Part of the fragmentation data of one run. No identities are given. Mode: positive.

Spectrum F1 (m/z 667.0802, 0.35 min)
> 153.061;6
> 176.997;10
> 183.067;6
> 264.949;5
> 286.972;7
> 324.008;7
> 390.816;6
> 398.804;6
> 429.018;6
> 455.983;6
> 477.920;6
> 540.008;13
> 567.126;5
> 585.068;7
> 622.027;100
> 623.038;13

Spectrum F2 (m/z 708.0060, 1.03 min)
> 455.982;6
> 509.162;7
> 514.512;7
> 520.012;10
> 540.001;20
> 562.010;13
> 582.018;41
> 602.028;66
> 603.021;16
> 622.038;14
> 669.996;25
> 670.974;6
> 685.991;7
> 688.000;31
> 689.014;10
> 690.012;31
> 706.015;22
> 708.014;100

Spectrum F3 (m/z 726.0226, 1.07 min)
> 352.072;11
> 540.017;25
> 582.006;20
> 582.039;14
> 602.030;100
> 603.014;10
> 603.050;9
> 622.021;23
> 671.269;10
> 680.010;9
> 686.016;8
> 688.015;30
> 690.000;39
> 691.015;20
> 692.022;13
> 708.019;79
> 709.019;23
> 710.015;30

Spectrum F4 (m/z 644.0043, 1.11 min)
> 122.923;13
> 164.917;8
> 174.938;7
> 191.073;13
> 207.053;5
> 236.903;14
> 237.064;11
> 242.927;5
> 253.046;6
> 257.077;5
> 288.922;9
> 290.945;6
> 304.892;6
> 305.062;14
> 323.049;7
> 373.037;5
> 429.893;5
> 644.010;100

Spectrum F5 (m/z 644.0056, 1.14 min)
> 106.950;11
> 122.924;52
> 174.938;12
> 190.911;14
> 191.078;23
> 207.047;10
> 236.906;29
> 237.070;16
> 238.911;10
> 242.925;13
> 258.899;15
> 288.919;19
> 304.891;34
> 305.058;9
> 323.046;17
> 373.049;9
> 391.042;12
> 644.011;100

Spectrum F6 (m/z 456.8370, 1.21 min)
> 122.925;100
> 124.924;13
> 191.075;32
> 204.956;12
> 205.958;12
> 206.888;8
> 207.048;13
> 222.961;9
> 236.901;41
> 237.908;12
> 238.901;20
> 253.044;11
> 254.040;14
> 255.077;7
> 258.896;7
> 272.941;12
> 319.172;19
> 320.871;8

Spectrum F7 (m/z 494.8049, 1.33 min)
> 110.071;4
> 122.924;100
> 124.921;9
> 174.935;11
> 190.911;28
> 191.077;10
> 192.908;6
> 196.864;6
> 206.886;13
> 207.049;16
> 212.841;5
> 223.023;8
> 225.022;4
> 242.924;4
> 258.898;9
> 274.869;12
> 288.123;6
> 290.147;5

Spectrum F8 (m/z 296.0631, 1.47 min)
> 104.107;29
> 108.043;21
> 126.055;21
> 130.050;67
> 144.062;29
> 148.059;97
> 150.053;26
> 152.073;24
> 162.076;56
> 165.065;36
> 172.054;18
> 194.043;72
> 197.094;19
> 200.052;24
> 211.071;100
> 236.987;26
> 242.071;19
> 259.091;55

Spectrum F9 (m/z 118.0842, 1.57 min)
> 98.061;5
> 116.069;23
> 118.086;100

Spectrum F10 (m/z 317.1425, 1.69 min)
> 118.086;12
> 129.100;7
> 130.052;10
> 138.055;6
> 147.076;8
> 166.053;11
> 169.060;6
> 175.117;10
> 179.113;5
> 189.086;100
> 190.094;9
> 195.115;5
> 200.135;6
> 212.108;8
> 213.080;6
> 215.115;5
> 266.112;5
> 272.130;8

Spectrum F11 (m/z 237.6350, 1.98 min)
> 110.071;8
> 113.074;8
> 141.102;100
> 142.103;18
> 145.032;10
> 150.091;9
> 151.086;10
> 164.115;8
> 167.116;26
> 168.114;17
> 177.097;14
> 179.076;13
> 195.113;39
> 196.117;8
> 201.119;9
> 213.117;15
> 220.135;12
> 234.124;61

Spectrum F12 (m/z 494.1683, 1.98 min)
> 102.058;12
> 126.053;19
> 154.048;24
> 157.061;29
> 163.067;16
> 171.074;28
> 175.069;40
> 185.056;17
> 187.069;36
> 189.085;100
> 190.087;11
> 203.064;62
> 216.096;12
> 217.083;32
> 227.062;14
> 243.060;12
> 260.088;33
> 278.099;31

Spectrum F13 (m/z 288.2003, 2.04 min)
> 112.092;12
> 116.069;33
> 129.100;7
> 130.098;10
> 156.112;11
> 157.109;6
> 158.093;26
> 159.093;6
> 175.118;100
> 176.121;13
> 181.097;54
> 182.098;7
> 209.092;31
> 226.119;7
> 227.099;18
> 271.179;12
> 286.149;13
> 288.201;38

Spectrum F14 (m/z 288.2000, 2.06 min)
> 112.087;10
> 116.071;17
> 130.097;13
> 139.049;16
> 141.064;8
> 157.112;7
> 158.093;12
> 175.118;100
> 176.123;7
> 181.098;59
> 208.106;7
> 209.093;37
> 210.097;9
> 227.102;21
> 228.107;11
> 271.176;20
> 286.149;18
> 288.202;36

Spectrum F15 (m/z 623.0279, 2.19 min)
> 125.991;5
> 289.942;7
> 291.938;5
> 329.958;5
> 331.955;13
> 351.960;9
> 353.958;4
> 393.972;22
> 413.979;13
> 415.974;13
> 455.989;18
> 457.986;6
> 475.995;24
> 477.990;36
> 540.007;91
> 541.011;11
> 558.018;28
> 623.033;100

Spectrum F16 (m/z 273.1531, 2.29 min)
> 102.054;9
> 116.031;24
> 128.078;10
> 129.068;11
> 129.097;14
> 141.101;100
> 143.116;8
> 158.126;12
> 167.115;31
> 168.121;9
> 194.131;13
> 195.112;31
> 196.112;13
> 224.135;10
> 234.123;24
> 250.151;9
> 257.159;16
> 269.163;14

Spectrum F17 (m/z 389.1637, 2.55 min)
> 102.056;26
> 129.100;59
> 130.047;23
> 130.086;14
> 130.099;22
> 136.038;26
> 154.046;13
> 157.095;15
> 195.119;13
> 197.167;14
> 198.120;17
> 209.091;100
> 226.119;13
> 227.107;11
> 244.127;24
> 292.126;18
> 328.148;16
> 345.177;27

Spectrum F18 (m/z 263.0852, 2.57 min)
> 102.054;27
> 103.058;9
> 105.067;9
> 114.088;17
> 122.071;9
> 127.039;8
> 130.051;100
> 142.083;8
> 148.058;29
> 150.091;18
> 156.074;13
> 159.113;19
> 161.068;13
> 182.041;9
> 198.111;41
> 216.122;61
> 220.071;12
> 244.118;25

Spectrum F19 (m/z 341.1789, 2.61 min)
> 116.070;14
> 129.102;10
> 130.047;22
> 147.076;55
> 158.091;13
> 162.069;6
> 174.066;12
> 177.037;7
> 177.068;11
> 195.108;7
> 205.057;19
> 215.112;13
> 227.103;15
> 244.097;12
> 244.128;100
> 245.135;12
> 254.122;7
> 341.183;22

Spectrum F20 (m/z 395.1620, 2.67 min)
> 110.071;19
> 133.060;18
> 150.090;38
> 151.095;13
> 169.063;13
> 176.086;12
> 180.104;21
> 182.117;12
> 197.051;17
> 198.108;19
> 205.061;11
> 215.073;14
> 216.124;30
> 243.059;23
> 300.089;14
> 311.125;100
> 312.128;16
> 359.142;20

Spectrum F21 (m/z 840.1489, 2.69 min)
> 118.086;8
> 155.122;3
> 173.127;14
> 201.125;11
> 219.134;100
> 220.134;9
> 221.138;2
> 622.028;64
> 623.030;14

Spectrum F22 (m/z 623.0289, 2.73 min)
> 125.991;4
> 269.937;5
> 289.942;7
> 331.955;12
> 349.964;5
> 351.958;8
> 353.958;5
> 393.970;22
> 413.977;13
> 415.972;13
> 455.988;18
> 457.983;7
> 475.993;20
> 477.989;34
> 540.005;89
> 541.010;12
> 558.016;32
> 623.032;100

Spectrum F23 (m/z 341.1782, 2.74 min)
> 115.084;6
> 130.049;18
> 130.088;5
> 147.074;21
> 148.079;4
> 158.092;7
> 159.089;6
> 171.074;10
> 180.071;5
> 195.112;4
> 198.120;6
> 201.122;8
> 227.105;11
> 244.129;100
> 245.127;5
> 253.097;5
> 261.031;5
> 341.180;14

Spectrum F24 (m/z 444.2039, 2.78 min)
> 129.102;58
> 130.084;20
> 141.098;13
> 147.111;34
> 152.055;51
> 169.092;15
> 171.069;15
> 186.129;16
> 195.074;21
> 204.132;44
> 213.081;16
> 222.123;12
> 223.067;16
> 240.135;15
> 244.120;41
> 262.123;18
> 426.194;13
> 444.205;100

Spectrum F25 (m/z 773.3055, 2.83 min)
> 259.103;7
> 387.197;3
> 440.182;4
> 453.208;6
> 474.263;4
> 476.246;7
> 477.246;3
> 531.281;5
> 542.259;7
> 569.269;10
> 586.293;13
> 587.293;5
> 604.308;5
> 622.027;4
> 658.308;7
> 675.342;100
> 676.345;29
> 677.359;8

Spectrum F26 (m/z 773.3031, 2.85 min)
> 405.210;7
> 417.245;4
> 453.201;4
> 476.247;9
> 477.245;3
> 498.230;3
> 531.291;5
> 542.252;4
> 552.251;4
> 569.271;10
> 586.296;16
> 587.296;5
> 657.329;3
> 658.315;10
> 659.318;6
> 675.344;100
> 676.343;31
> 677.340;8

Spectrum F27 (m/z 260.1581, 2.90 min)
> 102.055;6
> 115.068;3
> 124.088;4
> 126.051;4
> 130.050;100
> 130.085;6
> 131.052;13
> 137.107;3
> 141.101;3
> 147.075;28
> 148.083;4
> 152.145;3
> 156.079;4
> 156.112;3
> 195.076;3
> 201.096;3
> 220.119;3
> 243.172;3

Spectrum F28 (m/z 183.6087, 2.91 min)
> 95.061;15
> 110.071;100
> 111.073;6
> 121.074;2
> 134.073;2
> 135.950;3
> 140.055;2
> 156.077;41
> 157.082;4
> 175.118;2

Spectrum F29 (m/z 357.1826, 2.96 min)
> 112.086;32
> 115.083;17
> 116.070;34
> 127.086;22
> 129.102;21
> 147.109;17
> 155.080;50
> 158.091;100
> 169.093;14
> 175.118;47
> 177.068;15
> 183.078;14
> 187.108;18
> 212.102;20
> 229.132;16
> 244.124;21
> 269.159;14
> 340.166;20

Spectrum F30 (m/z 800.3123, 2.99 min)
> 387.206;3
> 417.243;3
> 432.219;3
> 442.243;3
> 480.217;3
> 503.253;7
> 504.257;3
> 569.278;4
> 588.317;4
> 596.286;6
> 597.279;4
> 613.306;14
> 614.295;5
> 622.030;4
> 685.323;11
> 702.349;100
> 703.353;29
> 704.358;9

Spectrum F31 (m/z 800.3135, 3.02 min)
> 152.054;3
> 432.217;7
> 433.216;3
> 503.247;4
> 504.251;4
> 569.271;7
> 570.252;3
> 596.273;9
> 613.303;12
> 614.330;3
> 642.283;4
> 667.305;3
> 685.321;6
> 686.338;5
> 702.353;100
> 703.356;21
> 704.359;5
> 724.336;3

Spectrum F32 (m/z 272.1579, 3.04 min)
> 110.068;8
> 112.050;7
> 115.096;8
> 115.980;7
> 125.078;8
> 129.106;7
> 141.066;14
> 148.078;7
> 165.101;19
> 169.137;10
> 171.111;8
> 183.109;10
> 193.094;8
> 210.120;10
> 211.108;100
> 212.108;21
> 230.043;7
> 270.155;20

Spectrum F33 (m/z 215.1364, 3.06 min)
> 100.074;12
> 110.069;13
> 112.113;5
> 115.087;6
> 120.060;9
> 130.086;7
> 137.066;10
> 152.087;8
> 159.102;6
> 162.100;7
> 168.085;7
> 169.130;8
> 170.083;11
> 170.136;7
> 197.128;6
> 211.119;6
> 212.100;7
> 215.139;100

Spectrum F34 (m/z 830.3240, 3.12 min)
> 215.142;8
> 311.175;3
> 417.252;3
> 474.260;3
> 531.274;2
> 533.273;4
> 599.265;4
> 626.283;7
> 627.292;3
> 643.317;10
> 644.319;4
> 645.323;2
> 714.339;3
> 715.344;11
> 716.344;2
> 732.364;100
> 733.366;32
> 734.372;6

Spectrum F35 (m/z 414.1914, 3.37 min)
> 127.084;20
> 143.084;11
> 147.073;27
> 148.084;11
> 169.094;11
> 171.082;24
> 183.072;10
> 189.085;35
> 198.073;9
> 226.127;10
> 244.129;100
> 245.124;12
> 286.132;25
> 298.119;16
> 301.148;28
> 327.136;11
> 339.169;9
> 369.153;9

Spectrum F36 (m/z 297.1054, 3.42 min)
> 98.061;6
> 109.061;7
> 119.049;37
> 122.098;4
> 128.075;5
> 129.099;5
> 134.086;7
> 136.076;100
> 137.079;18
> 140.119;4
> 157.102;6
> 158.092;4
> 162.093;4
> 210.076;4
> 226.148;4
> 234.078;5
> 237.089;4
> 267.880;6

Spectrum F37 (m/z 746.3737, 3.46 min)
> 129.107;11
> 200.104;10
> 259.098;15
> 387.197;17
> 405.212;11
> 425.215;10
> 488.231;12
> 515.251;13
> 552.274;13
> 569.274;18
> 570.275;13
> 586.298;22
> 587.312;13
> 622.019;13
> 657.354;18
> 728.385;10
> 729.358;11
> 746.383;100

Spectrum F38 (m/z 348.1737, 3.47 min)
> 101.071;8
> 102.055;4
> 112.080;6
> 128.107;24
> 129.102;14
> 130.048;10
> 130.085;6
> 140.037;4
> 147.104;4
> 148.058;7
> 152.057;5
> 173.126;100
> 174.129;7
> 201.125;6
> 205.066;6
> 218.113;6
> 278.153;5
> 346.224;6

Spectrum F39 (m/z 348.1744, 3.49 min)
> 101.068;12
> 110.101;5
> 120.079;6
> 121.051;4
> 128.106;21
> 129.101;9
> 130.049;6
> 148.058;10
> 156.121;4
> 157.063;4
> 169.072;4
> 173.127;100
> 174.132;8
> 201.122;6
> 247.127;4
> 266.091;4
> 283.147;5
> 328.127;5

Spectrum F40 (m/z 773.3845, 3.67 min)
> 286.121;13
> 414.211;12
> 432.220;13
> 542.274;8
> 543.259;8
> 545.304;10
> 574.290;11
> 596.284;18
> 613.305;36
> 614.290;16
> 622.021;10
> 667.311;11
> 684.350;13
> 685.350;10
> 739.342;9
> 756.358;11
> 757.367;11
> 773.384;100

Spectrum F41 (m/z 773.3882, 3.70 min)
> 211.069;19
> 286.118;15
> 412.228;11
> 414.212;19
> 432.204;11
> 485.271;13
> 542.266;16
> 551.263;12
> 556.282;12
> 575.284;11
> 596.277;26
> 613.308;35
> 614.310;16
> 622.025;11
> 640.307;18
> 685.340;11
> 756.375;14
> 773.387;100

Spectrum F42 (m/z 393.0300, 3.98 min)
> 102.051;4
> 110.974;3
> 112.104;3
> 156.979;42
> 157.042;3
> 157.888;3
> 165.006;3
> 174.991;61
> 193.002;100
> 194.005;15
> 208.008;5
> 211.012;54
> 217.080;4
> 256.995;4
> 275.007;14
> 276.011;5
> 293.016;17
> 312.979;3

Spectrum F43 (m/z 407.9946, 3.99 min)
> 145.961;9
> 161.960;18
> 162.965;12
> 174.992;8
> 175.117;17
> 179.973;27
> 189.956;23
> 190.960;25
> 193.005;10
> 204.138;8
> 207.967;100
> 208.974;12
> 225.974;16
> 237.115;9
> 289.965;9
> 307.987;10
> 324.156;10
> 353.149;8

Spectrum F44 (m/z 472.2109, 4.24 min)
> 112.088;13
> 115.084;12
> 130.051;20
> 148.064;16
> 159.078;8
> 170.041;26
> 209.091;14
> 226.118;11
> 233.103;8
> 240.148;8
> 251.113;12
> 268.139;17
> 280.132;10
> 308.133;10
> 325.173;8
> 343.177;10
> 344.177;21
> 472.214;100

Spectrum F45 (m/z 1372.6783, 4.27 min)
> 98.983;8
> 196.961;54
> 294.939;100
> 382.111;3
> 392.914;71
> 393.915;3
> 394.918;6
> 490.892;61
> 493.067;3
> 588.670;3
> 588.866;40
> 686.841;18
> 784.822;19
> 786.837;3
> 882.788;5
> 882.850;3
> 884.807;3
> 1078.764;4

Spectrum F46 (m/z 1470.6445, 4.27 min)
> 98.986;4
> 196.961;100
> 262.146;3
> 294.938;87
> 296.940;6
> 392.915;96
> 490.890;88
> 492.891;5
> 585.211;4
> 588.869;57
> 686.842;33
> 749.283;3
> 784.825;23
> 882.805;18
> 980.771;5
> 1078.759;8
> 1078.883;3
> 1178.695;3

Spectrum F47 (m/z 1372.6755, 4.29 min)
> 196.960;54
> 198.963;3
> 261.144;4
> 294.937;96
> 296.950;4
> 347.143;3
> 392.912;100
> 490.888;68
> 492.906;7
> 542.236;3
> 588.871;42
> 682.773;2
> 686.842;18
> 688.852;2
> 784.811;17
> 980.776;5
> 1078.738;5
> 1176.709;3

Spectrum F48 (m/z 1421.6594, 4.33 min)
> 98.981;5
> 187.080;3
> 196.961;100
> 294.937;69
> 296.940;5
> 392.819;3
> 392.918;69
> 394.927;4
> 490.891;66
> 492.918;3
> 528.827;3
> 588.873;39
> 686.843;44
> 688.844;3
> 784.819;20
> 882.797;20
> 980.767;9
> 1078.773;9

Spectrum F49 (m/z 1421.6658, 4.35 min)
> 98.984;5
> 196.960;100
> 294.938;90
> 392.913;80
> 394.924;6
> 490.890;61
> 492.891;7
> 588.866;68
> 639.095;3
> 641.761;5
> 686.842;22
> 687.834;3
> 784.822;23
> 882.794;18
> 980.778;9
> 980.913;3
> 982.790;4
> 1078.737;8

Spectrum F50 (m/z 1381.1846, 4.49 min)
> 196.935;7
> 196.961;100
> 294.942;59
> 301.135;7
> 392.915;47
> 414.895;12
> 490.894;25
> 512.874;7
> 546.598;10
> 588.875;20
> 599.965;9
> 610.848;12
> 686.860;12
> 699.215;8
> 743.093;8
> 784.809;14
> 899.821;15
> 904.752;8

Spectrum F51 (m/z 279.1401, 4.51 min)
> 95.048;14
> 96.044;5
> 98.061;6
> 101.068;7
> 102.064;3
> 113.059;100
> 114.060;11
> 131.070;47
> 141.017;5
> 144.065;3
> 149.078;8
> 154.048;5
> 166.051;5
> 190.056;3
> 191.079;4
> 200.059;5
> 200.905;4
> 219.060;3

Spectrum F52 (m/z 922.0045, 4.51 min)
> 234.910;12
> 270.929;4
> 332.882;5
> 335.651;4
> 350.889;21
> 368.909;7
> 381.671;4
> 384.663;5
> 412.166;4
> 430.863;37
> 432.256;4
> 433.231;4
> 448.858;8
> 448.888;6
> 531.238;4
> 531.941;4
> 629.309;5
> 922.013;100

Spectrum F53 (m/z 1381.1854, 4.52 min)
> 196.960;100
> 294.936;28
> 381.059;12
> 392.916;44
> 409.944;18
> 414.895;15
> 448.230;9
> 490.896;38
> 492.902;8
> 507.910;11
> 588.855;17
> 686.851;19
> 708.846;11
> 784.807;11
> 801.847;17
> 882.817;12
> 884.983;9
> 980.822;12

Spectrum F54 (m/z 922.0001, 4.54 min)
> 136.944;6
> 196.965;4
> 196.990;4
> 234.920;6
> 236.927;4
> 332.886;7
> 350.893;7
> 354.890;5
> 378.718;5
> 416.849;6
> 430.863;40
> 435.676;5
> 448.866;6
> 450.873;5
> 476.278;4
> 484.218;6
> 528.833;9
> 922.009;100

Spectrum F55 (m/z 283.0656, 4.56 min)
> 96.036;7
> 98.060;7
> 111.089;12
> 130.105;7
> 136.099;5
> 137.057;7
> 139.087;34
> 152.082;10
> 154.049;8
> 157.093;9
> 157.127;5
> 167.083;11
> 183.073;7
> 185.092;100
> 186.097;7
> 200.058;12
> 246.135;7
> 267.891;7

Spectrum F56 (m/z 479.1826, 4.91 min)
> 120.993;6
> 126.052;9
> 127.050;5
> 138.057;25
> 152.036;5
> 155.086;9
> 157.096;6
> 169.991;5
> 184.153;5
> 185.091;100
> 186.095;16
> 197.972;5
> 212.062;5
> 249.130;5
> 256.062;6
> 276.105;5
> 282.087;6
> 414.129;4

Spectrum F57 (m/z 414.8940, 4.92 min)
> 120.965;100
> 127.091;9
> 143.080;9
> 169.093;6
> 171.075;15
> 171.115;7
> 187.073;9
> 187.110;7
> 198.119;7
> 218.944;24
> 244.130;25
> 245.112;7
> 245.135;9
> 254.956;12
> 301.151;13
> 311.175;7
> 336.904;15
> 339.166;17

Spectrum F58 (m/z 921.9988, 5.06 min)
> 120.971;46
> 136.937;44
> 184.085;48
> 189.086;51
> 422.085;43
> 430.860;45
> 433.692;40
> 445.828;100
> 454.943;39
> 479.162;40
> 483.229;72
> 527.068;49
> 528.847;45
> 534.248;42
> 553.156;43
> 614.357;39
> 626.773;56
> 823.327;39

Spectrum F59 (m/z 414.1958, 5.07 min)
> 120.965;40
> 127.089;23
> 143.079;23
> 143.118;15
> 147.078;20
> 155.079;51
> 169.095;26
> 171.079;28
> 220.915;12
> 226.120;24
> 238.927;13
> 244.128;100
> 245.128;9
> 268.133;24
> 301.152;30
> 311.167;17
> 336.910;11
> 339.169;20

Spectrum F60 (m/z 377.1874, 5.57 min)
> 109.028;9
> 110.095;7
> 116.070;10
> 142.051;7
> 160.077;10
> 178.084;15
> 180.104;8
> 190.965;11
> 195.045;7
> 196.098;31
> 208.133;7
> 214.103;28
> 215.136;9
> 227.139;11
> 232.116;16
> 324.168;7
> 341.170;100
> 342.169;14

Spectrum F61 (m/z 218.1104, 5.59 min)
> 96.038;5
> 113.069;100
> 114.054;12
> 114.073;8
> 115.059;12
> 131.040;5
> 136.927;4
> 154.942;15
> 156.073;6
> 159.075;36
> 160.077;5
> 166.945;7
> 172.949;10
> 175.085;5
> 176.098;7
> 182.032;5
> 190.964;11

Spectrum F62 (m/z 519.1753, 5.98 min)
> 138.055;17
> 148.038;10
> 185.059;8
> 189.088;9
> 208.056;23
> 209.055;11
> 226.066;18
> 244.076;49
> 245.067;8
> 263.099;9
> 298.024;8
> 298.092;70
> 316.096;8
> 393.055;8
> 447.161;26
> 449.167;8
> 501.177;12
> 519.179;100

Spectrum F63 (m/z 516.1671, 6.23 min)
> 113.022;6
> 126.045;9
> 126.059;9
> 186.074;12
> 208.061;22
> 224.005;6
> 226.071;8
> 244.077;34
> 244.130;7
> 260.045;6
> 276.110;10
> 298.090;100
> 343.171;6
> 350.071;6
> 392.084;10
> 429.135;10
> 447.161;15
> 501.159;13

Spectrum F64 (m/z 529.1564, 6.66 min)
> 104.053;5
> 105.059;9
> 110.095;5
> 119.131;5
> 133.032;9
> 150.059;41
> 152.058;8
> 154.050;6
> 155.089;6
> 171.075;52
> 186.128;5
> 217.078;10
> 219.081;46
> 220.087;5
> 229.063;7
> 265.087;100
> 266.095;15
> 287.066;11

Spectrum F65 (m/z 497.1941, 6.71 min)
> 98.061;6
> 104.052;6
> 126.055;47
> 133.034;8
> 138.055;100
> 139.057;8
> 144.064;27
> 150.058;14
> 168.067;17
> 171.074;21
> 186.076;28
> 204.087;9
> 217.075;9
> 219.079;12
> 220.082;6
> 265.085;36
> 266.091;10
> 276.107;31

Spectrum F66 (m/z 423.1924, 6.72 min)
> 112.044;10
> 142.050;14
> 148.058;18
> 149.064;11
> 164.104;36
> 194.121;14
> 196.127;9
> 212.125;15
> 226.066;19
> 230.135;48
> 305.144;12
> 321.146;9
> 327.010;10
> 339.154;100
> 340.154;18
> 369.166;18
> 387.175;23
> 388.173;9

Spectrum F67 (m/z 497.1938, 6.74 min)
> 111.070;7
> 126.054;42
> 133.033;8
> 138.054;100
> 139.056;11
> 144.065;25
> 150.060;30
> 168.063;19
> 171.078;26
> 186.077;25
> 204.085;12
> 219.080;30
> 247.078;9
> 265.087;57
> 267.086;9
> 276.107;46
> 277.104;8
> 287.072;12

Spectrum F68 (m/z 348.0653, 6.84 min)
> 116.095;7
> 127.087;7
> 136.062;100
> 137.065;13
> 164.109;7
> 177.090;6
> 177.126;7
> 212.130;9
> 224.028;9
> 229.127;7
> 230.141;12
> 235.093;12
> 242.036;10
> 267.132;54
> 297.151;8
> 311.168;10
> 315.154;6
> 333.162;9

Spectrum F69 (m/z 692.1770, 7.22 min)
> 104.057;2
> 120.083;20
> 136.056;3
> 149.061;5
> 164.918;2
> 166.085;100
> 166.141;2
> 167.087;4
> 188.065;4
> 272.138;2
> 314.110;5
> 331.163;3
> 359.098;2
> 430.134;2
> 621.744;2
> 622.032;14

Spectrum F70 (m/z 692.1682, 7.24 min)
> 120.079;11
> 121.068;2
> 121.084;7
> 149.059;3
> 164.140;2
> 166.086;100
> 167.087;6
> 240.141;2
> 245.133;2
> 305.142;3
> 314.113;5
> 324.982;2
> 348.074;2
> 348.196;2
> 399.206;2
> 622.031;19
> 623.042;2

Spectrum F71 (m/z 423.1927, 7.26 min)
> 120.081;25
> 130.050;10
> 143.119;20
> 164.106;19
> 166.087;12
> 194.111;17
> 196.134;23
> 212.130;20
> 229.155;23
> 230.134;42
> 231.138;18
> 257.112;11
> 339.155;100
> 340.170;12
> 369.167;18
> 387.180;26
> 388.177;13
> 423.195;13

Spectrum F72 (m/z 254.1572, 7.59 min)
> 98.058;9
> 125.072;7
> 128.958;5
> 130.058;5
> 137.008;4
> 152.110;7
> 152.152;4
> 154.063;4
> 167.118;16
> 169.130;24
> 181.088;4
> 183.141;6
> 194.130;14
> 195.113;100
> 196.120;10
> 197.094;5
> 197.128;46
> 198.137;6

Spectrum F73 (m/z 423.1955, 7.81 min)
> 146.103;9
> 155.080;8
> 164.108;38
> 184.064;9
> 212.128;9
> 226.066;15
> 230.138;54
> 231.144;13
> 255.147;8
> 261.153;11
> 274.085;9
> 339.156;100
> 340.157;26
> 341.154;11
> 351.144;9
> 369.179;12
> 387.178;35
> 405.186;13

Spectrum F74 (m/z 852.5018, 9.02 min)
> 112.054;19
> 120.083;24
> 129.102;16
> 136.061;42
> 169.131;14
> 171.116;17
> 224.078;16
> 229.157;53
> 230.116;17
> 230.156;14
> 244.128;14
> 263.137;14
> 329.182;15
> 348.072;100
> 349.079;29
> 427.261;16
> 552.369;29
> 850.489;66

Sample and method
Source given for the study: Colostethus panamansis
Acquired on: maXis
Sample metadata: setting: ventral skin; extract: ethyl acetate; medium: R2A broth
Dataset: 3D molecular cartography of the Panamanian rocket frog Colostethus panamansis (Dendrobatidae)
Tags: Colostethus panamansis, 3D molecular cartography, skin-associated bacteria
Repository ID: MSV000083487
